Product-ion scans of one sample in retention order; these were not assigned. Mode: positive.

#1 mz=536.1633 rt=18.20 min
> 60 %: 299.0608. 25–60 %: 149.0444, 281.0503, 415.0352. 5–25 %: 167.0549, 221.0838, 223.0629, 239.0942, 341.0164, 344.9755, 359.0273. ≤ 5 %: 225.0423, 326.9645, 417.8549, 476.8692, 503.1054.

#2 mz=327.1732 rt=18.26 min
> 60 %: 207.0343. 25–60 %: 309.2380. 5–25 %: 169.0787, 175.0737, 205.1436, 249.1639, 251.0050, 267.0746, 292.2081. ≤ 5 %: 183.1374, 207.9095, 225.0945, 253.1768, 268.2452, 291.1689, 295.1927, 299.3454, 310.2112.

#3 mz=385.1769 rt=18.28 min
> 60 %: 367.2004. 25–60 %: 325.1877, 329.0881. 5–25 %: 103.0860, 149.0428, 241.2278, 255.1787, 257.3086, 263.2130, 283.1361, 321.3214, 326.1409, 327.1589, 338.2954, 339.3635, 343.1490, 349.2486, 368.2638.

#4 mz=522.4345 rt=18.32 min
> 60 %: 505.4630. 5–25 %: 145.0395, 289.2202, 361.2315, 433.3640, 504.7736. ≤ 5 %: 217.0822, 461.2610, 506.0897.

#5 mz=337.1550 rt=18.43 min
> 60 %: 319.2673. 5–25 %: 191.1431, 207.0707, 237.2854, 245.2778, 277.1251, 280.3318, 281.2329, 291.2242, 293.0631, 295.0607, 301.2673, 320.3098. ≤ 5 %: 123.1586, 215.1183, 221.1479, 263.2304, 279.2618.

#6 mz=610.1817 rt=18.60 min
> 60 %: 355.0693. 25–60 %: 285.0090. 5–25 %: 149.0446, 167.0551, 221.0840, 239.0947, 281.0505, 299.0610, 400.9841, 415.0355, 418.9943. ≤ 5 %: 225.0423, 344.9761, 373.0800, 489.0553.

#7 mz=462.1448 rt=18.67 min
> 60 %: 445.2244. 5–25 %: 443.4724. ≤ 5 %: 377.2022, 402.0204, 404.2851, 427.2651.

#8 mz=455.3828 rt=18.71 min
> 60 %: 371.2454, 437.3042, 438.3818. 25–60 %: 395.1860. 5–25 %: 207.2289, 323.2136, 325.3177, 337.1107, 370.4197, 373.3387, 375.3241, 379.1293, 381.4056, 396.2331, 397.2988, 409.4987, 410.7263, 411.4774.

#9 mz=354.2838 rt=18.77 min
> 60 %: 103.0564, 175.1003. 25–60 %: 337.2427. 5–25 %: 336.2876. ≤ 5 %: 267.0516, 295.1287.

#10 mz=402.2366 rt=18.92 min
> 60 %: 384.3094, 385.2235. 25–60 %: 318.2663, 342.1916. 5–25 %: 276.2645, 283.2717, 284.8640, 299.2343, 300.2625, 325.1543, 326.2239, 343.2606, 344.3919, 345.4013, 358.8256, 359.9840, 366.6676, 367.4102.

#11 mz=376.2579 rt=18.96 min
> 60 %: 358.3041. 25–60 %: 302.2178, 359.2828. 5–25 %: 149.0989, 157.1472, 248.2015, 277.1591, 292.1118, 293.2629, 299.1512, 316.1819, 317.3528, 318.3048, 332.0333, 333.2060, 337.0179, 340.3966, 341.2204.

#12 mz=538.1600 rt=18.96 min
> 60 %: 419.8510. 25–60 %: 149.0444, 299.0607, 301.0580, 322.9137, 360.8377. 5–25 %: 151.0410, 167.0549, 263.9003, 281.0501, 281.9110, 283.0473, 300.0615, 304.9030, 346.9729, 394.8431, 417.0333, 478.8642.

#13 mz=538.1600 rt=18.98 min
> 60 %: 521.2140. 25–60 %: 505.1913. 5–25 %: 281.0885, 282.1581, 283.1279, 419.9048, 478.9263, 520.5321. ≤ 5 %: 478.0275, 502.4415, 503.9246, 522.2678.

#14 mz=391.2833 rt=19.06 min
> 60 %: 373.3289. 25–60 %: 148.9881, 279.1558. 5–25 %: 71.0777, 113.1397, 167.0349, 261.1328, 372.4285. ≤ 5 %: 98.1275, 307.2288, 331.2096, 333.2646, 345.3430, 355.3926, 374.3929.

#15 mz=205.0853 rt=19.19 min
> 60 %: 149.0771, 163.1436. 25–60 %: 121.1581, 135.1198, 187.1569. 5–25 %: 83.0443, 109.1076, 145.0530, 149.9488, 163.8442, 177.0142. ≤ 5 %: 122.0987, 147.1743.

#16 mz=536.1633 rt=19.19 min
> 60 %: 299.0608. 25–60 %: 149.0444, 281.0502, 415.0350. 5–25 %: 167.0549, 221.0838, 223.0628, 239.0943, 341.0165, 344.9754, 359.0273, 476.8694. ≤ 5 %: 225.0424, 283.0295, 326.9646, 355.0689, 417.8558, 503.1063.

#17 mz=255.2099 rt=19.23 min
> 60 %: 199.1423, 237.1893. 25–60 %: 195.1278. 5–25 %: 109.1402, 123.1580, 131.1416, 145.1208, 154.1217, 157.0851, 159.1727, 171.1164, 173.1089, 185.2075, 197.2430, 213.1383, 219.1974, 227.2226, 238.1353.

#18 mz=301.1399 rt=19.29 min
> 60 %: 283.2758. 25–60 %: 149.1743, 245.2035. 5–25 %: 108.9578, 112.1226, 128.9486, 171.1635, 173.1661, 175.1805, 179.1171, 213.2010, 217.2173, 219.1325, 229.2554, 241.2249, 243.0439, 255.2718, 284.2530.

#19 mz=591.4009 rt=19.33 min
> 60 %: 533.4190. 25–60 %: 574.4841. 5–25 %: 313.2671, 489.5296, 531.3715, 532.5404, 573.4050. ≤ 5 %: 477.5155, 504.6118, 517.3576, 547.0278, 555.7155, 556.4180, 575.2523.

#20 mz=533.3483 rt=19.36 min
> 60 %: 515.3832. 25–60 %: 473.4299, 477.3775. 5–25 %: 343.3677, 387.3727, 413.2761, 421.3589, 441.3427, 471.3307, 472.6999, 474.4597, 475.4297, 476.4254, 487.5032, 491.2863, 496.9657, 516.4444, 524.9404.

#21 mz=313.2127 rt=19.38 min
> 60 %: 285.3466. 25–60 %: 295.2401. 5–25 %: 149.0244, 155.1637, 180.1856, 203.1686, 205.1878, 235.2713, 243.2981, 253.2480, 254.2285, 255.1539, 257.2725, 271.1974, 272.1049, 277.2315, 281.3367, 296.1206.

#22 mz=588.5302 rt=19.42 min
> 60 %: 449.4203, 476.4649. 25–60 %: 588.5305. 5–25 %: 140.0810, 364.3001, 528.1632, 571.4025. ≤ 5 %: 337.3364, 450.5089, 475.5256, 477.5357, 529.1737, 532.2300, 570.3732.

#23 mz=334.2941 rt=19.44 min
> 60 %: 131.0086. 25–60 %: 112.9810, 316.2066, 317.2749. 5–25 %: 95.0854, 101.1293, 149.1149, 167.1095, 211.0982, 212.1582, 233.2473, 274.2227, 277.2398, 299.3109. ≤ 5 %: 99.1162, 137.0498, 238.2787, 290.2645.

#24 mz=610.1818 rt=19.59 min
> 60 %: 355.0691. 25–60 %: 221.0839, 285.0089. 5–25 %: 149.0446, 167.0551, 239.0945, 281.0502, 299.0609, 344.9755, 400.9836, 415.0352, 418.9939. ≤ 5 %: 184.0729, 225.0423, 373.0793.

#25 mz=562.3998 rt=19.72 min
> 60 %: 544.4103, 545.4252. 25–60 %: 504.4502. 5–25 %: 196.2060, 253.2182, 363.1142, 421.3779, 464.3070, 475.3830, 477.5638, 478.3454, 499.2100, 502.5880, 503.2801, 506.4346, 518.1821, 526.7670, 527.4208.

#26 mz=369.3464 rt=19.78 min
> 60 %: 351.2918. 25–60 %: 309.2545, 327.1577. 5–25 %: 149.1248, 183.0632, 213.2054, 215.2190, 281.2074, 291.2905, 311.1670, 313.2580, 323.2664, 326.2554, 328.1212, 333.3246, 334.2219, 352.3690, 369.3473.

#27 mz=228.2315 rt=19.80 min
> 60 %: 210.2019, 211.2240. 25–60 %: 168.1539, 170.0803, 186.1496, 192.2088. 5–25 %: 85.0825, 126.0523, 142.1178, 150.0816, 152.0190, 154.1058, 166.1685, 169.0679, 171.1461, 182.1860. ≤ 5 %: 100.1198, 145.0683.

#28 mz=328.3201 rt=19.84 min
> 60 %: 311.2300, 328.3229. 25–60 %: 268.2149, 293.2319. 5–25 %: 206.1530, 207.1423, 213.1738, 251.1082, 256.2897, 267.2509, 271.1004, 272.1074, 285.0860, 286.0564, 287.0740, 292.0636, 299.1193, 312.1071.

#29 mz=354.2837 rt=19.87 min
> 60 %: 103.0469. 25–60 %: 175.0880, 336.3212, 337.2583. ≤ 5 %: 232.2153, 267.0738, 294.0255, 308.2193, 318.3044.

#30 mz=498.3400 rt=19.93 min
> 60 %: 480.3951. 5–25 %: 104.0773, 184.0597, 185.0487, 186.0487, 441.2911, 442.2549, 479.4474. ≤ 5 %: 105.0627, 478.3829, 481.3924.

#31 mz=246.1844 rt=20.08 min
> 60 %: 228.1422, 229.1753. 5–25 %: 80.9810, 134.9997, 136.1159, 149.1653, 150.0969, 161.0727, 162.1486, 163.1447, 175.1900, 183.1110, 186.0554, 189.1293, 190.2025, 204.1852, 206.2462, 211.1013.

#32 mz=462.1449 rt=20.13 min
> 60 %: 226.1788, 359.0273. 25–60 %: 100.1120, 149.0443, 163.1440, 236.2007, 268.2988, 279.3249, 315.2746, 429.0871, 444.3385, 445.3475. 5–25 %: 147.1706, 180.1723, 188.1927, 224.8658, 349.2901, 424.0358.

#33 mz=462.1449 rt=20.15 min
> 60 %: 445.1855. 5–25 %: 443.4149. ≤ 5 %: 349.3641, 402.3343, 427.2548, 446.0853.

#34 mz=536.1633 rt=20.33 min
> 60 %: 299.0609. 25–60 %: 149.0445, 281.0504, 415.0354. 5–25 %: 167.0550, 221.0839, 223.0630, 239.0945, 341.0164, 344.9756, 359.0274, 417.8561, 476.8688. ≤ 5 %: 225.0421, 320.9184, 326.9648, 355.0687, 503.1060.

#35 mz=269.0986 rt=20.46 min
> 60 %: 251.1934. 25–60 %: 233.1938. 5–25 %: 123.0907, 127.1353, 149.1936, 165.0860, 209.2039, 211.2284, 223.2409, 237.2020, 252.2576. ≤ 5 %: 125.1602, 155.1286, 163.2074, 167.0962, 185.2132, 195.1567, 227.2339.

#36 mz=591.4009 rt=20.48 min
> 60 %: 533.3289. 25–60 %: 574.5120. 5–25 %: 479.4360, 531.3963, 573.6717. ≤ 5 %: 429.3253, 448.4333, 461.0214, 485.2002, 502.1008, 506.0865, 515.4288, 517.1707, 534.1731, 535.2629, 547.3148, 556.4579, 575.2019.

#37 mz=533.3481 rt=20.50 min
> 60 %: 392.3480. 25–60 %: 515.3763. 5–25 %: 391.4276, 393.0923, 421.5117, 473.1413, 475.2776, 525.0138. ≤ 5 %: 413.3789, 449.3182, 457.5050, 473.7631, 474.4274, 477.4980, 487.4179, 490.3041, 497.3608, 516.4164.

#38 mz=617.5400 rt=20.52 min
> 60 %: 504.4927, 505.4691, 617.5318. 25–60 %: 478.4410. 5–25 %: 461.4493, 477.4693, 498.2997, 503.5287, 519.3239, 557.1021, 599.5350, 600.5056. ≤ 5 %: 365.3464, 417.3691, 418.2682, 462.5289, 545.8593, 602.6959.

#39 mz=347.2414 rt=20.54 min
> 60 %: 291.1612, 329.2470. 5–25 %: 193.1777, 207.2593, 208.1707, 225.2809, 235.1572, 289.3290, 311.3327, 312.2684, 319.3239, 330.3597. ≤ 5 %: 179.1797, 205.2466, 217.1471, 287.2620, 301.3224, 303.1160.

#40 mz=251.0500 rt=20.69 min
> 60 %: 154.1581, 233.2142. 5–25 %: 98.1313, 113.1548, 135.1387, 138.1641, 149.1292, 153.1644, 155.2016, 167.1020, 175.0815, 177.0907, 191.2355, 193.0410, 194.1799, 209.1501, 223.2383, 234.2392.

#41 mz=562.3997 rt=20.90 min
> 60 %: 544.4794, 545.3383. 25–60 %: 237.1002, 502.4400, 503.3485, 527.3206, 543.8102. 5–25 %: 359.6869, 377.3077, 449.3923, 450.3242, 477.4404, 501.3790, 504.2157, 505.3564, 506.2779, 507.1854, 553.9796.

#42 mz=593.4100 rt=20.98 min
> 60 %: 535.4350. 25–60 %: 533.3312, 575.4288, 576.3080. 5–25 %: 379.2059, 387.3256, 493.4944, 509.4058, 532.2678, 534.4460, 536.3826, 537.1837, 547.4431, 557.6606, 558.4025, 577.2655, 579.2318, 584.7592.

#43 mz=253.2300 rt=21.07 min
> 60 %: 196.1729, 235.1681. 25–60 %: 138.0953, 181.1662, 236.1651. 5–25 %: 139.0705, 140.0775, 141.1241, 153.1348, 154.1574, 178.2269, 180.2000, 195.0201, 211.0258. ≤ 5 %: 151.0728, 156.1735, 193.1432, 197.1728.

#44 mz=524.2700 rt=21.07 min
> 60 %: 184.0729, 524.2712. 25–60 %: 104.1068, 167.9793. 5–25 %: 105.1101, 185.0767, 185.9899, 186.0773, 463.2186, 481.2286. ≤ 5 %: 106.1106, 108.0439, 124.9374, 124.9999, 142.9482, 327.2243, 341.2950, 506.3497.

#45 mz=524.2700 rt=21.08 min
> 60 %: 506.4124. 25–60 %: 463.2826. 5–25 %: 184.0833, 185.0894, 464.3405, 505.4465, 507.1750. ≤ 5 %: 167.9593, 186.1747, 504.4402.

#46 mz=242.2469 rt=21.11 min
> 60 %: 224.1909, 225.1624. 25–60 %: 182.1343, 207.2547. 5–25 %: 140.1624, 166.2022, 183.2146, 184.2355, 189.2112, 200.1428. ≤ 5 %: 111.0125, 126.1568, 141.1588, 142.1164, 154.0547, 156.1197, 168.2019, 214.2000.

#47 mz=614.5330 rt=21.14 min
> 60 %: 502.5065. 25–60 %: 475.4778. 5–25 %: 415.2854, 460.4992, 501.5094, 597.5330. ≤ 5 %: 140.0850, 363.3219, 503.5540, 599.5997.

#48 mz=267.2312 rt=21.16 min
> 60 %: 137.1322, 183.1375, 249.2204. 25–60 %: 113.0595, 123.1165, 165.1270, 179.1427. 5–25 %: 95.0854, 109.1010, 141.0906, 151.1114, 151.1478, 165.1635, 193.1583, 197.1532, 210.1846, 221.2258, 231.2102.

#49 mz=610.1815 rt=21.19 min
> 60 %: 355.0690. 25–60 %: 285.0088. 5–25 %: 149.0445, 167.0549, 221.0838, 239.0943, 281.0502, 299.0607, 400.9836, 415.0355, 418.9939. ≤ 5 %: 184.0728, 225.0422, 344.9761, 525.2725.

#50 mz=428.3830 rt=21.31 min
> 60 %: 340.9998. 25–60 %: 270.2347, 410.2677, 411.3062. 5–25 %: 129.0467, 255.2292, 269.3150, 285.1682, 288.2233, 298.3220, 318.9037, 343.1702, 365.3330, 368.0656, 370.1306, 393.4525. ≤ 5 %: 287.2646, 358.8076.

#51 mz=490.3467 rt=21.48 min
> 60 %: 351.3629, 473.3062. 25–60 %: 378.4312, 471.9315. 5–25 %: 113.0907, 332.3478, 371.2078, 377.4217, 391.2459, 403.2099, 405.0544, 416.3824, 429.8195, 430.6887, 431.5076, 432.4314, 454.4279, 455.3664.

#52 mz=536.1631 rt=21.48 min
> 60 %: 299.0609. 25–60 %: 149.0445, 281.0503, 415.0352. 5–25 %: 167.0550, 221.0839, 223.0628, 239.0943, 341.0171, 344.9756, 359.0273, 417.8562, 476.8688. ≤ 5 %: 225.0423, 320.9192, 326.9643, 355.0686, 503.1063.

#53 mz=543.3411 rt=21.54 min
> 60 %: 525.5281. 25–60 %: 483.2605, 485.3599, 508.3461, 524.8530, 526.4473, 535.0461. 5–25 %: 357.2250, 432.2800, 455.4031, 458.2799, 471.4599, 482.3595, 486.2780, 500.0022, 507.2819, 513.2402, 528.4826.

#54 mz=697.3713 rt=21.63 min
> 60 %: 611.3237, 639.3178. 25–60 %: 369.1813, 697.3633. 5–25 %: 95.0844, 106.9103, 133.0847, 177.1529, 273.7074, 321.1599, 356.0205, 357.1448, 360.2823, 393.0493, 432.9410, 577.5185, 583.2504, 599.4949.

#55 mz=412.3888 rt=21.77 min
> 60 %: 394.3968, 395.3224. 25–60 %: 352.3727. 5–25 %: 286.1188, 299.3535, 301.2172, 324.3671, 325.3396, 327.2085, 335.2744, 339.3611, 353.0721, 354.2054, 366.3051, 367.6858, 370.2830, 377.3532, 393.6967.

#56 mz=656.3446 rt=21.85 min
> 60 %: 639.4282. 25–60 %: 457.3244. 5–25 %: 269.3137, 524.4863, 536.4964, 541.5381, 567.3783, 594.9938, 597.4627, 598.5320, 599.4953, 600.3864, 611.8654, 612.5549, 620.4430, 637.5607, 638.3791, 648.0979.

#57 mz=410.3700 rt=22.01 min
> 60 %: 392.3905. 25–60 %: 393.4332. 5–25 %: 280.1754, 311.3345, 338.3056, 350.3635, 351.2290, 354.3032, 367.2392, 369.2307, 374.4326, 382.3465. ≤ 5 %: 202.2051, 217.1527, 309.2758, 325.2312, 347.1755, 376.4477.

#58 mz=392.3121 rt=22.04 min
> 60 %: 262.1769, 263.1804, 392.3123. 5–25 %: 337.0222, 375.3033. ≤ 5 %: 192.1360, 193.1379, 236.1606, 250.1776, 251.1803.

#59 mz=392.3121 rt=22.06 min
> 60 %: 263.1441, 375.3013. 25–60 %: 262.1278, 376.2483. 5–25 %: 221.1291, 250.1370, 251.1611, 337.0973, 392.3127. ≤ 5 %: 155.0651, 192.1432, 222.1531, 234.1676, 237.1263, 333.2139, 347.3570, 348.3427, 357.3820.

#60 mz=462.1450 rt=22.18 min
> 60 %: 445.0934. 5–25 %: 443.5254. ≤ 5 %: 377.1520, 402.1975, 446.1572.

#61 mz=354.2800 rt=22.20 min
> 60 %: 103.0305, 336.3285, 337.3008. 25–60 %: 175.0693. 5–25 %: 319.2994. ≤ 5 %: 267.0590, 301.3054, 318.3600, 335.2970.

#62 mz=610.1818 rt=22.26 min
> 60 %: 355.0689. 25–60 %: 221.0836, 285.0086. 5–25 %: 149.0444, 167.0549, 239.0942, 281.0503, 299.0608, 344.9755, 400.9832, 415.0351, 418.9937. ≤ 5 %: 225.0418, 373.0794.

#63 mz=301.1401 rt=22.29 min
> 60 %: 301.1401. 25–60 %: 217.1215. 5–25 %: 216.1138, 282.3147. ≤ 5 %: 95.0489, 95.0853, 123.0801, 135.0800, 149.0592, 189.0905, 189.1268, 203.1054, 227.1420, 231.1371, 240.2321, 245.1534, 283.2051, 283.3176.

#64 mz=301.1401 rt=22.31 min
> 60 %: 217.1835, 283.3395. 5–25 %: 153.0290, 161.1890, 179.1985, 201.1540, 203.1680, 205.1413, 218.1656, 227.2006, 231.1087, 240.1592, 240.9868, 245.2011, 255.2687, 259.2288, 273.2664, 284.2302.

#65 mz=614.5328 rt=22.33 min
> 60 %: 502.4895. 5–25 %: 357.1353, 358.2012, 415.2936, 460.4449, 475.5022, 501.5266, 503.4711, 596.6378, 597.5494. ≤ 5 %: 140.1517, 359.1894, 476.4409, 529.4202, 599.6500.

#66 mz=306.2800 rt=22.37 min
> 60 %: 288.3169. 25–60 %: 127.1027, 141.1173. 5–25 %: 123.0386, 140.1364, 180.2176, 194.1705, 208.2199. ≤ 5 %: 81.0842, 154.1429, 164.1490, 176.1812, 192.2196, 206.2380, 232.2927, 246.2675, 264.2876.

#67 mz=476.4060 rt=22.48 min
> 60 %: 364.2865. 25–60 %: 459.3396. 5–25 %: 321.3379, 365.3004, 420.2614, 441.5250, 458.3629. ≤ 5 %: 209.1630, 235.1911, 347.3643, 416.3513, 417.3074, 418.4561, 419.1940, 433.4435.

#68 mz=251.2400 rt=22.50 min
> 60 %: 233.2094. 25–60 %: 154.1184. 5–25 %: 109.0685, 111.1203, 117.1161, 123.1226, 124.1484, 137.0868, 149.1003, 167.1412, 175.1322, 177.1982, 179.1973, 191.2170, 193.1792, 194.2045, 209.1820, 234.1736.

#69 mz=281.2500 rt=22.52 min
> 60 %: 263.2072. 25–60 %: 207.0811, 235.1817. 5–25 %: 123.0455, 137.0843, 151.0562, 165.0339, 169.0806, 179.1590, 181.0906, 183.1182, 197.0675, 206.0464, 211.1949, 224.2003, 225.1014, 245.1874, 264.2099.

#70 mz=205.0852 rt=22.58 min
> 60 %: 135.1154, 149.0709. 25–60 %: 121.1315, 163.0513. 5–25 %: 147.1358, 148.1242, 159.0997, 163.9225, 177.0643, 185.1153, 188.1764. ≤ 5 %: 115.0823, 133.1478, 145.1328, 152.8481, 173.1104.

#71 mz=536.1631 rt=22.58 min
> 60 %: 299.0611. 25–60 %: 149.0446, 281.0505, 415.0356. 5–25 %: 167.0551, 221.0840, 223.0632, 239.0945, 341.0169, 344.9757, 359.0276. ≤ 5 %: 173.0804, 184.0730, 225.0423, 326.9651, 476.8703, 503.1074.

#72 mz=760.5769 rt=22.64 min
> 60 %: 743.7023. 5–25 %: 183.9902, 280.9597, 505.2879, 547.4380, 742.5391. ≤ 5 %: 283.0972, 285.2691, 309.2909, 329.2974, 353.2737, 503.3354, 504.2026, 575.6469, 699.7595, 700.8192, 744.6980.

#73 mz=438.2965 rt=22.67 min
> 60 %: 420.3433. 25–60 %: 284.3169. 5–25 %: 421.3418. ≤ 5 %: 266.2971, 395.2879.

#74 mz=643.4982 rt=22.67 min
> 60 %: 643.4992. 25–60 %: 531.3746. 5–25 %: 445.3146, 489.3774, 557.4395. ≤ 5 %: 377.2524, 378.2597, 475.3121, 501.3793, 514.3790, 625.4905.

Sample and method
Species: Homo sapiens
MS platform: LTQ Orbitrap Velos
Time: 12 h
Extract: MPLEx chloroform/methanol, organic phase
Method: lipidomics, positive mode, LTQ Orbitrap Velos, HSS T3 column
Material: primary human airway epithelial cells
Treatment: mock infection
Project: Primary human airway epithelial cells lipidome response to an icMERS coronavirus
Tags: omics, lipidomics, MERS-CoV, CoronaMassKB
